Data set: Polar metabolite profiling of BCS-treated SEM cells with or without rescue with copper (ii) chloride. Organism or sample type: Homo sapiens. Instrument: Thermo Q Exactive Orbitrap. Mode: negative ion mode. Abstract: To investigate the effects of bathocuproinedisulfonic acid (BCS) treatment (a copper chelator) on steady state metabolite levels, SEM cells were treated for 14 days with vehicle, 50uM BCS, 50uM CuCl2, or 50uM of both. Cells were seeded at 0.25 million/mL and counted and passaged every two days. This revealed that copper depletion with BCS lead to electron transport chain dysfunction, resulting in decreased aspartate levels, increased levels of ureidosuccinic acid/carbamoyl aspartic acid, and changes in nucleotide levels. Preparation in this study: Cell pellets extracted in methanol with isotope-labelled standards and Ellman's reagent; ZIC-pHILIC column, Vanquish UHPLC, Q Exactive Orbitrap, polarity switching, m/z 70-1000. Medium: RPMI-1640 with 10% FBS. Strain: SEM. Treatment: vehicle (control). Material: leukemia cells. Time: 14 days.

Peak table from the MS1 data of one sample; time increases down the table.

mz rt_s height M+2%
376.021 657 9.9e4 -
461.037 657 9.9e4 -
203.067 657 9.7e4 -
377.015 658 4.4e5 -
407.028 658 3.4e5 -
326.974 658 1.3e5 -
157.012 659 4.7e5 -
401.017 659 3.6e5 -
134.988 659 2.8e5 -
362.993 659 2.0e5 -
378.037 659 1.5e5 -
380.053 659 1.5e5 -
390.955 659 1.4e5 -
122.991 659 9.7e4 -
392.016 660 5.9e5 -
365.018 660 2.2e5 -
480.982 660 1.8e5 -
437.019 660 1.7e6 4
228.997 660 7.0e5 -
459.001 660 5.9e5 -
379.033 660 5.6e5 -
289.033 660 4.5e5 -
193.035 660 3.4e5 -
602.988 660 2.4e5 17
445.004 660 1.8e5 -
139.004 660 1.7e5 -
72.993 660 1.5e5 -
497.055 660 1.5e5 -
309.992 660 1.5e5 -
135.045 660 1.4e5 -
463.053 660 1.3e5 -
201.004 660 1.1e5 -
228.984 660 1.1e5 -
452.982 660 1.0e5 -
556.980 660 9.8e4 -
422.976 661 1.7e5 -
452.991 662 2.2e5 16
171.030 662 1.4e5 -
474.973 662 1.0e5 -
438.994 662 9.8e4 -
535.035 663 9.9e4 -
415.037 663 9.5e5 4
310.989 663 5.3e5 -
307.048 663 2.8e5 -
279.053 663 2.6e5 -
795.058 663 2.2e5 -
272.041 663 1.7e5 -
216.951 663 1.5e5 -
311.062 664 2.9e5 -
199.025 665 3.0e5 -
170.958 665 2.7e5 -
751.964 665 1.5e5 -
97.029 665 1.1e5 -
469.970 666 1.2e5 -
481.046 666 1.1e5 -
351.038 666 8.4e5 -
273.025 666 6.8e5 -
456.993 666 6.7e5 -
381.049 666 6.3e5 -
735.983 666 5.5e5 18
135.071 666 3.2e5 -
350.042 666 2.5e5 -
757.969 666 2.1e5 -
439.053 666 1.2e5 -
423.256 666 1.2e5 -
429.089 666 1.1e5 -
522.864 666 1.1e5 -
163.062 666 1.0e5 -
367.486 667 1.5e5 -
546.502 668 2.6e5 -
505.949 668 1.6e5 -
135.971 668 1.2e5 -
282.020 669 6.7e5 -
289.115 669 3.3e5 -
587.031 669 1.9e5 -
78.959 669 4.5e5 -
543.935 669 3.7e5 -
392.904 669 3.2e5 -
223.046 669 2.9e5 -
90.971 669 2.6e5 -
134.989 669 2.4e5 -
587.980 669 2.0e5 -
295.067 669 1.8e5 -
158.925 669 1.7e5 -
561.948 669 1.5e5 -
285.025 669 1.4e5 -
200.174 669 9.8e4 -
516.973 670 7.7e5 -
264.474 670 6.6e5 -
134.047 671 5.5e5 -
278.952 671 3.9e5 -
135.025 671 3.1e5 -
200.986 671 1.9e5 -
528.459 671 1.6e5 -
781.462 671 1.5e5 -
425.039 671 1.5e5 -
357.047 671 1.3e5 -
199.098 671 1.3e5 -
327.036 671 1.2e5 -
189.052 671 1.2e5 -
